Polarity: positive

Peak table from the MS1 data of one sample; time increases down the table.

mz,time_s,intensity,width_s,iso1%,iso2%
510.500,976,4.0e1,29,-,-
700.671,976,3.6e1,9,70,-
265.961,976,3.2e1,3,-,-
229.140,976,3.0e1,14,-,-
677.676,976,2.2e1,4,-,-
726.682,976,2.1e1,6,-,-
650.654,977,6.8e1,30,-,-
560.517,977,3.8e1,11,-,-
523.496,977,2.1e1,5,-,-
630.598,977,5.4e1,5,-,-
635.624,977,5.2e1,18,-,-
633.610,977,4.7e1,12,-,-
631.585,977,4.0e1,8,-,-
656.610,977,3.2e1,6,-,-
273.171,977,2.8e1,7,-,-
746.753,977,2.5e1,8,-,-
532.477,977,2.4e1,8,-,-
604.575,978,7.1e1,7,-,-
609.604,978,4.8e1,3,-,-
603.560,978,4.2e1,10,-,-
520.487,978,3.0e1,9,-,-
541.556,978,2.4e1,8,-,-
158.963,978,2.4e1,7,-,-
548.511,978,4.5e1,5,-,-
574.534,978,4.4e1,14,-,-
629.274,978,4.2e1,3,-,-
599.527,978,2.8e1,6,-,-
547.495,978,2.4e1,11,-,-
562.534,979,6.0e1,16,-,-
638.641,979,5.8e1,3,-,-
644.610,979,5.7e1,13,-,-
593.583,979,5.3e1,21,-,-
609.614,979,4.5e1,6,-,-
534.501,979,3.7e1,15,-,-
629.577,979,3.4e1,18,-,-
687.649,979,3.1e1,4,-,-
554.565,979,6.1e1,28,-,-
658.627,979,4.8e1,4,-,-
673.636,979,3.5e1,4,-,-
720.730,979,3.5e1,7,-,-
691.685,979,3.4e1,6,-,-
561.506,979,3.1e1,8,-,-
634.627,980,8.1e1,33,-,-
548.516,980,4.7e1,43,-,-
623.629,980,4.3e1,14,-,-
631.590,980,4.2e1,7,-,-
528.544,980,2.5e1,24,-,-
685.649,980,2.3e1,6,-,-
925.648,980,2.2e1,3,-,-
622.617,980,7.4e1,8,-,-
588.539,980,4.1e1,7,-,-
643.584,980,3.0e1,6,-,-
615.554,980,3.0e1,4,-,-
215.124,980,2.7e1,8,-,-
542.560,980,2.6e1,6,-,-
552.549,981,6.5e1,32,-,-
702.683,981,3.9e1,7,-,-
677.664,981,3.8e1,7,-,-
589.548,981,3.8e1,6,-,-
508.482,981,3.5e1,23,-,-
716.696,981,3.0e1,9,-,-
598.535,981,2.1e1,3,-,-
551.540,981,3.6e1,5,-,-
129.986,981,2.8e1,9,-,-
484.472,981,2.4e1,3,-,-
587.538,981,2.2e1,7,-,-
636.638,982,7.2e1,21,65,-
646.618,982,5.9e1,4,-,-
605.576,982,4.4e1,4,-,-
672.638,982,4.1e1,7,-,-
700.674,982,3.2e1,5,-,-
506.462,982,2.7e1,7,-,-
539.530,982,2.5e1,4,-,-
703.713,982,2.4e1,4,-,-
573.520,982,2.2e1,2,-,-
144.984,982,7.2e1,47,-,-
656.601,982,4.1e1,7,-,-
638.216,982,3.5e1,5,-,-
549.514,982,3.5e1,17,-,-
604.580,983,7.3e1,6,-,-
664.675,983,5.7e1,19,-,-
607.589,983,4.6e1,5,-,-
639.655,983,4.2e1,7,-,-
441.309,983,3.7e1,9,-,-
614.553,983,3.7e1,6,-,-
527.531,983,2.4e1,11,-,-
653.672,983,2.6e1,4,-,-
608.609,984,8.5e1,40,-,-
686.651,984,4.3e1,12,-,-
603.566,984,3.9e1,6,-,-
732.704,984,2.9e1,4,-,-
675.656,984,2.9e1,3,-,-
560.512,984,2.8e1,5,-,-
615.550,984,4.6e1,7,-,-
670.628,984,3.1e1,6,-,-
570.586,984,3.0e1,4,-,-
573.505,984,2.8e1,5,-,-
673.647,984,2.7e1,3,-,-
660.634,985,6.1e1,11,-,-
647.613,985,4.5e1,5,-,-
659.622,985,3.4e1,6,-,-
539.537,985,2.7e1,4,-,-
721.585,985,2.0e1,5,-,-
182.962,985,2.0e1,8,-,-
650.653,985,7.1e1,10,-,-
546.501,985,3.5e1,17,-,-
624.197,985,3.4e1,6,-,-
793.571,985,3.3e1,4,-,-
657.610,985,2.8e1,4,-,-
710.667,985,2.7e1,4,-,-
514.530,985,2.3e1,6,-,-
697.644,985,2.3e1,15,-,-
927.241,985,2.2e1,6,-,-
742.701,985,2.2e1,5,-,-
485.369,985,2.0e1,5,-,-
588.549,986,4.7e1,16,-,-
605.585,986,4.1e1,4,-,-
614.566,986,3.6e1,9,-,-
714.686,986,3.1e1,5,-,-
525.519,986,2.7e1,14,-,-
679.689,986,2.5e1,6,-,-
558.501,986,2.0e1,11,-,-
676.671,986,5.7e1,16,-,-
617.574,986,4.6e1,12,-,-
680.679,986,4.6e1,5,-,-
522.492,986,3.5e1,6,-,-
215.122,986,2.7e1,6,-,-
304.974,986,2.0e1,8,-,-
594.588,987,8.7e1,4,-,-
622.626,987,8.7e1,27,-,-
568.576,987,7.1e1,10,-,-
605.566,987,5.4e1,6,-,-
644.608,987,5.0e1,13,-,-
684.636,987,4.3e1,7,-,-
613.186,987,2.9e1,9,-,-
496.478,987,2.9e1,4,-,-
338.341,987,2.7e1,6,-,-
542.566,987,2.5e1,15,-,-
630.590,987,6.0e1,30,-,-
664.673,987,5.2e1,4,-,-
692.691,987,4.8e1,4,-,-
551.529,987,4.4e1,6,-,-
273.166,987,4.3e1,14,-,-
669.617,987,2.6e1,4,-,-
550.532,988,6.3e1,15,-,-
621.602,988,5.0e1,3,-,-
628.565,988,4.8e1,8,-,-
643.588,988,3.8e1,12,-,-
229.141,988,3.1e1,5,-,-
547.491,988,2.3e1,4,-,-
471.331,988,2.3e1,8,-,-
620.613,988,8.0e1,10,-,-
660.640,988,5.4e1,3,-,-
591.566,988,5.0e1,4,-,-
661.638,988,4.7e1,6,-,-
628.580,988,4.2e1,11,-,-
718.712,988,3.0e1,6,-,-
570.596,988,3.0e1,5,-,-
624.211,988,2.9e1,3,-,-
814.517,988,2.5e1,4,-,-
606.590,989,8.8e1,35,-,-
567.566,989,4.5e1,8,-,-
685.636,989,2.8e1,8,-,-
523.491,989,2.2e1,3,-,-
535.495,989,2.2e1,3,-,-
582.594,989,6.6e1,12,-,-
658.626,989,4.8e1,10,-,-
652.668,989,4.7e1,3,-,-
645.607,989,3.8e1,3,-,-
689.642,989,3.7e1,3,-,-
674.643,990,5.0e1,13,-,-
609.615,990,4.5e1,5,-,-
659.608,990,4.4e1,6,-,-
671.622,990,3.4e1,6,-,-
629.571,990,3.3e1,6,-,-
229.137,990,3.2e1,3,-,-
520.486,990,2.7e1,12,-,-
482.475,990,2.0e1,6,-,-
538.533,990,5.5e1,22,46,-
607.599,990,4.6e1,3,-,-
577.544,990,4.5e1,14,-,-
524.521,990,4.5e1,10,-,-
226.954,990,4.5e1,9,-,-
587.526,990,2.4e1,6,-,-
509.486,990,2.3e1,4,-,-
576.550,991,6.2e1,4,-,-
602.564,991,5.2e1,8,-,-
591.559,991,4.3e1,9,-,-
642.598,991,3.9e1,14,-,-
575.527,991,3.4e1,3,-,-
559.487,991,2.4e1,9,-,-
324.326,991,9.0e1,4,29,-
623.622,991,5.1e1,13,-,-
676.663,991,5.0e1,6,-,-
652.655,991,4.1e1,3,-,-
549.519,991,3.4e1,4,-,-
611.638,991,2.7e1,5,-,-
103.958,991,2.6e1,22,-,-
533.483,991,2.6e1,8,-,-
648.639,992,7.0e1,14,-,-
649.647,992,4.9e1,4,-,-
635.634,992,4.3e1,4,-,-
702.688,992,4.2e1,10,-,-
647.628,992,4.1e1,9,-,-
603.558,992,3.5e1,5,-,-
537.514,992,3.5e1,22,-,-
512.517,992,3.4e1,18,-,-
756.711,992,1.9e1,3,-,-
265.965,992,5.3e1,7,-,-
619.592,992,5.2e1,35,-,-
614.569,992,5.2e1,4,-,-
633.608,992,4.7e1,5,-,-
593.577,992,4.3e1,4,-,-
629.581,992,3.3e1,3,-,-
560.520,992,3.2e1,8,-,-
569.584,992,2.5e1,7,-,-
555.570,992,2.5e1,12,-,-
678.681,993,5.2e1,2,-,-
651.654,993,4.9e1,7,-,-
657.601,993,3.5e1,8,-,-
146.983,993,3.3e1,18,-,-
533.470,993,2.9e1,6,-,-
561.511,993,2.9e1,9,-,-
521.480,993,2.3e1,9,-,-
774.772,993,2.3e1,3,-,-
590.558,993,6.3e1,8,-,-
598.617,993,2.9e1,6,-,-
712.673,993,2.3e1,6,-,-
650.643,994,7.8e1,7,-,-
604.574,994,6.8e1,7,-,-
609.603,994,5.7e1,4,-,-
676.675,994,5.7e1,5,-,-
607.592,994,5.3e1,11,-,-
660.644,994,5.2e1,9,-,-
640.650,994,3.9e1,3,-,-
686.641,994,3.7e1,5,-,-
551.533,994,3.3e1,11,-,-
510.495,994,3.3e1,6,53,-
575.536,994,2.8e1,3,-,-
711.638,994,2.2e1,4,-,-
511.494,994,2.2e1,5,-,-
602.567,994,4.8e1,3,-,-
574.523,994,3.9e1,3,-,-
522.499,994,3.6e1,18,-,-
656.598,994,3.3e1,6,-,-
669.608,994,2.5e1,10,-,-
624.639,995,5.9e1,10,-,-
733.707,995,3.2e1,4,-,-
584.610,995,3.0e1,2,-,-
714.682,995,2.6e1,5,-,-
523.504,995,2.3e1,7,-,-
578.560,996,8.1e1,26,-,-
634.622,996,6.5e1,3,-,-
638.641,996,5.7e1,5,-,-
605.571,996,4.3e1,4,-,-
556.578,996,3.5e1,8,-,-
563.530,996,3.4e1,22,-,-
720.699,996,3.0e1,6,-,-
726.685,996,2.4e1,5,-,-
611.191,996,2.0e1,6,-,-
362.930,996,2.0e1,16,-,-
633.618,996,3.7e1,5,-,-
600.554,996,3.6e1,6,-,-
599.523,996,3.6e1,5,-,-
532.491,996,2.4e1,9,-,-
573.510,996,2.1e1,3,-,-
752.703,996,1.9e1,4,-,-
550.529,997,5.2e1,13,-,-
665.676,997,3.9e1,11,-,-
722.714,997,3.5e1,5,-,-
677.653,997,2.9e1,5,-,-
715.664,997,2.7e1,4,-,-
709.655,997,2.6e1,6,-,-
507.459,997,1.9e1,12,-,-
574.535,997,4.2e1,8,-,-
572.507,997,3.0e1,15,-,-
735.701,997,2.4e1,4,-,-
186.153,997,2.3e1,6,-,-
620.606,998,9.1e1,10,-,-
617.579,998,3.5e1,4,-,-
587.511,998,2.5e1,3,-,-
685.628,998,2.5e1,4,-,-
558.493,998,2.5e1,5,-,-
397.305,998,2.0e1,4,-,-
590.565,998,5.8e1,10,-,-
647.625,998,4.1e1,11,-,-
663.651,998,3.9e1,4,-,-
575.525,998,3.3e1,10,-,-
498.499,998,3.0e1,37,-,-
728.694,998,2.7e1,7,-,-
541.562,998,2.0e1,11,-,-
692.688,999,5.6e1,8,-,-
658.616,999,5.0e1,10,-,-
651.652,999,4.4e1,5,-,-
601.543,999,3.1e1,11,-,-
586.542,999,2.5e1,5,-,-
740.698,999,2.1e1,6,-,-
492.435,999,1.9e1,4,-,-
638.658,999,6.0e1,6,-,-
167.036,999,5.7e1,2,-,-
540.548,999,4.5e1,6,-,-
600.540,999,3.1e1,12,-,-
712.675,999,2.8e1,7,-,-
520.274,999,2.6e1,2,-,-
436.344,1000,5.9e1,3,-,-
597.614,1000,3.1e1,5,-,-
539.534,1000,2.9e1,7,-,-
679.707,1000,2.6e1,3,-,-
520.479,1000,2.4e1,5,-,-
704.689,1000,5.2e1,7,-,-
630.593,1000,5.1e1,11,-,-
591.555,1000,4.7e1,11,-,-
581.584,1000,4.5e1,11,-,-
686.655,1000,4.1e1,8,-,-
689.671,1000,2.9e1,5,-,-
561.522,1000,2.8e1,5,-,-
573.494,1000,2.5e1,5,-,-
783.576,1001,7.3e1,4,-,-
620.617,1001,6.8e1,5,-,-
554.558,1001,5.0e1,11,-,-
553.547,1001,4.0e1,14,-,-
677.663,1001,3.6e1,5,-,-
784.592,1001,3.4e1,3,-,-
371.317,1001,5.3e1,3,-,-
602.563,1001,5.0e1,13,-,-
226.951,1001,4.9e1,4,-,-
614.563,1001,3.6e1,7,-,-
549.508,1001,3.1e1,9,-,-
636.642,1002,6.2e1,8,65,-
576.547,1002,5.5e1,9,-,-
637.630,1002,5.5e1,9,-,-
595.596,1002,5.3e1,17,-,-
563.533,1002,3.9e1,11,-,-
629.578,1002,3.4e1,13,-,-
560.520,1002,3.0e1,3,-,-
659.628,1002,4.1e1,3,-,-
229.142,1002,3.5e1,19,-,-
855.206,1002,2.1e1,5,-,-
593.576,1003,5.2e1,7,-,-
273.170,1003,4.2e1,17,-,-
665.684,1003,3.6e1,4,-,-
641.560,1003,3.0e1,8,-,-
215.124,1003,3.0e1,2,-,-
144.982,1003,6.2e1,12,-,-
536.526,1003,4.3e1,4,-,-
611.624,1003,4.2e1,9,-,-
642.579,1003,4.1e1,5,-,-
643.586,1003,3.7e1,6,-,-
750.723,1003,3.6e1,5,-,-
265.962,1004,5.6e1,11,-,-
510.501,1004,3.6e1,6,-,-
551.526,1004,3.0e1,6,-,-
687.658,1004,2.9e1,3,-,-
430.912,1004,2.8e1,8,-,-
532.483,1004,2.5e1,7,-,-
578.570,1004,7.7e1,7,-,-
582.597,1004,6.7e1,6,42,-
596.610,1004,6.3e1,10,-,-
644.608,1004,5.5e1,19,-,-
770.723,1004,3.4e1,5,-,-
634.616,1005,8.1e1,4,-,-
618.588,1005,6.2e1,6,-,-
607.602,1005,4.8e1,4,-,-
698.660,1005,3.9e1,6,-,-
710.665,1005,3.7e1,5,-,-
589.542,1005,3.7e1,5,-,-
691.665,1005,3.4e1,3,-,-
733.727,1005,2.4e1,3,-,-
601.550,1005,2.1e1,5,-,-
662.648,1005,5.7e1,4,-,-
651.651,1005,4.8e1,3,-,-
567.561,1005,4.1e1,22,-,-
671.620,1005,3.7e1,21,-,-
724.693,1005,3.6e1,6,-,-
702.673,1005,3.6e1,4,-,-
728.702,1005,2.9e1,6,-,-
569.582,1005,2.6e1,9,-,-
599.515,1005,2.4e1,3,-,-
506.475,1005,2.0e1,10,-,-
666.669,1006,5.9e1,6,-,-
678.681,1006,5.1e1,7,-,-
633.606,1006,5.0e1,11,-,-
661.635,1006,4.2e1,15,-,-
534.499,1006,3.7e1,24,-,-
535.491,1006,2.3e1,5,-,-
632.608,1006,7.3e1,19,-,-
554.562,1006,5.8e1,8,-,-
690.677,1006,5.2e1,8,-,-
593.568,1006,4.8e1,6,-,-
672.628,1006,4.4e1,8,-,-
158.965,1006,3.9e1,24,-,-
643.595,1006,3.0e1,5,-,-
572.520,1006,2.8e1,7,-,-
669.624,1006,2.6e1,5,-,-
541.119,1007,7.3e1,6,-,-
605.574,1007,5.4e1,10,-,-
591.563,1007,4.4e1,8,-,-
657.598,1007,3.4e1,15,-,-
508.485,1007,3.1e1,5,-,-
551.537,1007,2.9e1,2,-,-
